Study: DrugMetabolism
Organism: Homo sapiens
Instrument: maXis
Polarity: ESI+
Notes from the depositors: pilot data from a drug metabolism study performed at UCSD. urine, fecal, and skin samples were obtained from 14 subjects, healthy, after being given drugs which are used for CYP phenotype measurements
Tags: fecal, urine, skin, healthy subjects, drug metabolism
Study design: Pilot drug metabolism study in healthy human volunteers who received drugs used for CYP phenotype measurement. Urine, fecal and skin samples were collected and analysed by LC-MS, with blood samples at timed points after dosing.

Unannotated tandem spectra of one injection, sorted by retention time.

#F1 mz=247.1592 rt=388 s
{"MZ": [80.9460,108.0629,124.0860,140.0613,165.1108,230.1387],
 "height": [174,30,999,68,93,33]}

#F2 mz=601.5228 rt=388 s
{"MZ": [80.9486,107.0838,107.9663,113.1309,158.9603,230.0021,282.8177,340.9205,351.1887,371.7958,402.8537,430.6759,435.3340,450.9187,456.6873,474.8907,557.5036,601.5302],
 "height": [125,161,112,125,105,89,92,82,115,89,115,155,82,95,108,128,89,999]}

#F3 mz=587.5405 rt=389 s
{"MZ": [156.9826,189.0099,224.8786,292.8299,299.1315,300.1391,310.3048,342.6689,351.7545,359.2195,375.1492,376.9351,419.3029,421.2810,429.0152,503.3112,585.4573,587.5447],
 "height": [66,74,79,82,82,74,95,72,69,97,69,84,84,84,69,84,128,999]}

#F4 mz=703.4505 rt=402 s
{"MZ": [90.9775,140.9009,174.9908,266.9739,358.9787,402.1541,447.1207,449.7605,465.2101,471.0330,503.4525,530.7909,662.0340,689.4229,699.4918,701.4410,701.5816,703.4512],
 "height": [104,142,107,95,107,95,190,107,126,107,95,120,133,98,145,98,107,999]}

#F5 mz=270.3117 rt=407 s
{"MZ": [82.9432,189.1076,210.9652,215.1499,239.8286,270.3130],
 "height": [136,64,37,86,59,999]}

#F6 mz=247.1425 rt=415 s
{"MZ": [80.9403,124.0848,125.0707,137.0559,148.0877,165.1124,166.1098,189.1135,199.9734,204.9958,206.1386],
 "height": [68,999,135,114,160,79,103,76,76,79,108]}

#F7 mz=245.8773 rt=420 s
{"MZ": [83.0179,85.9952,107.9664,124.0842,125.0902,161.9647,189.1100,198.9864,206.1419,233.8601,244.1989],
 "height": [92,49,188,999,95,98,135,111,145,77,52]}

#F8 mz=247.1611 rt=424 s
{"MZ": [83.0599,90.9743,124.0854,125.0896,130.9597,165.1125,201.1207,206.1368,235.9050],
 "height": [54,70,999,138,75,70,63,68,95]}

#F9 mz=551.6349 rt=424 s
{"MZ": [80.9490,138.9037,206.8892,214.9705,223.8829,251.1337,288.9884,338.8248,348.8791,384.1030,438.1624,466.9689,468.7839,517.2904,533.2857,536.1498,547.2761,551.6331],
 "height": [122,76,61,69,91,69,88,76,76,61,88,61,86,64,78,71,83,999]}

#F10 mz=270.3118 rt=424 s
{"MZ": [153.0226,184.8897,243.0162,248.9651,270.3122],
 "height": [47,39,65,70,999]}

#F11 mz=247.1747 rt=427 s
{"MZ": [80.9480,124.0843,125.0862,125.9473,128.9566,132.9880,162.9619,164.1407,165.1114,189.1137,191.0268,201.9120,202.0962,206.0674,206.1405,219.9286,230.1434],
 "height": [93,999,141,37,38,34,37,28,75,43,24,42,24,28,90,27,42]}

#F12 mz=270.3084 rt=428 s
{"MZ": [80.9475,103.0386,115.9596,132.9883,135.0027,182.0946,186.2174,265.0623,267.2727],
 "height": [352,511,318,329,522,193,999,318,658]}

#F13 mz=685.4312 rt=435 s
{"MZ": [80.9486,156.9877,158.9649,159.0005,198.8600,226.9492,257.9471,266.8641,290.0561,355.0683,421.7820,452.8306,457.1979,459.7111,480.8404,518.0430,683.4440,685.4331],
 "height": [79,88,70,73,139,238,88,132,73,88,92,81,86,81,79,75,77,999]}

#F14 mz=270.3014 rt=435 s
{"MZ": [133.9868,186.2218,187.2223,201.0699,231.0392],
 "height": [558,911,999,940,999]}

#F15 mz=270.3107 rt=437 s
{"MZ": [124.0898,132.9843,137.9795,158.0229,171.0826,183.9939,184.8920,186.2180,228.9619,240.2697,248.9074],
 "height": [999,581,860,813,604,604,372,418,697,976,581]}

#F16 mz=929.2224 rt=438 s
{"MZ": [158.9628,175.0301,224.9408,316.7734,341.0172,356.0927,372.0948,374.1044,446.1223,494.8749,672.7941,729.5903,730.7910,737.9543,764.5466,894.8824,926.2739,929.2254],
 "height": [88,80,73,78,123,83,102,78,102,78,85,95,88,73,73,80,85,999]}

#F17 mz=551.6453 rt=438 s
{"MZ": [80.9467,165.0166,165.7925,198.8615,200.8572,206.8937,213.0522,266.9985,294.9419,298.3444,314.7797,352.8731,376.7177,383.1647,415.1158,436.2714,438.1941,535.8128],
 "height": [413,480,466,999,773,439,480,439,613,480,453,466,426,493,453,506,426,599]}

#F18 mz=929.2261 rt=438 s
{"MZ": [223.0689,224.0572,226.9520,238.8516,371.1015,372.1091,421.2145,431.0764,447.1100,449.1239,473.1845,490.8683,580.1445,594.6064,594.7616,601.7504,745.7022,929.2335],
 "height": [80,97,144,80,124,113,95,75,126,75,100,95,93,89,80,75,86,999]}

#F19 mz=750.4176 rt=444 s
{"MZ": [133.9860,173.1278,216.9150,243.9418,256.8179,331.1454,405.9534,465.1633,487.7919,511.7907,556.7892,641.8966,693.3457,694.3403,695.3403,709.3906,710.3921,711.3812],
 "height": [117,103,140,226,115,212,103,100,97,109,100,100,315,100,100,999,298,512]}

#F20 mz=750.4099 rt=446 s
{"MZ": [158.9615,165.0118,216.9241,226.9435,254.8969,331.1432,492.0866,545.1053,585.5791,679.3510,679.8143,693.3496,695.3423,709.3806,710.3972,711.3834,712.3755,712.4138],
 "height": [180,99,219,232,81,91,78,81,86,83,86,99,104,999,281,351,122,107]}

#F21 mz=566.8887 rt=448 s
{"MZ": [90.9742,156.9958,158.9608,188.0989,226.9515,242.8456,269.2372,282.2747,294.9166,296.8641,310.2917,311.3070,362.9253,374.0233,428.3664,430.9086,430.9322,564.6064],
 "height": [439,101,557,124,999,107,94,218,117,150,88,98,390,107,104,127,117,91]}

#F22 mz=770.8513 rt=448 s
{"MZ": [90.9745,158.9653,200.9498,223.9194,226.9504,263.9115,278.2494,294.9324,362.9321,394.8794,430.7571,430.9118,436.8825,437.8426,498.9019,502.0316,536.8192,568.9259],
 "height": [92,133,126,154,999,157,105,139,376,92,148,385,114,111,237,96,102,96]}

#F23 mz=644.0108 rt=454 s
{"MZ": [150.9306,192.9091,223.0273,230.8845,248.8950,250.9552,288.8609,386.7138,415.3613,471.7525,482.6927,485.1439,490.8021,510.9940,527.6913,547.7919,571.7567,644.0099],
 "height": [51,79,57,40,67,107,36,45,85,53,38,77,55,51,61,44,73,999]}

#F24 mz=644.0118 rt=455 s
{"MZ": [158.9641,168.1492,214.9148,229.8267,268.9103,330.7908,404.7440,425.2260,435.7624,457.9786,468.8132,516.7434,521.6486,557.1785,567.1118,570.0635,583.2399,644.0132],
 "height": [74,76,125,70,89,55,78,87,80,63,59,57,57,53,114,78,63,999]}

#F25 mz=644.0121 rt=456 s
{"MZ": [179.9741,216.9557,230.8885,278.7960,365.8302,369.9424,381.0523,464.7502,473.7969,509.9250,540.7725,553.7127,597.6920,598.6840,602.0612,619.9747,642.4810,644.0117],
 "height": [34,62,101,40,47,45,70,48,48,36,37,47,48,53,43,36,37,999]}

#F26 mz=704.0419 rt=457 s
{"MZ": [144.9899,199.9163,209.9726,214.9200,263.9103,353.0734,354.9069,431.2276,463.7519,478.6541,506.7460,527.7418,575.1667,643.9440,644.0075,644.9398,645.0109,646.0582],
 "height": [57,41,34,47,48,34,30,46,31,43,33,42,60,134,999,39,159,30]}
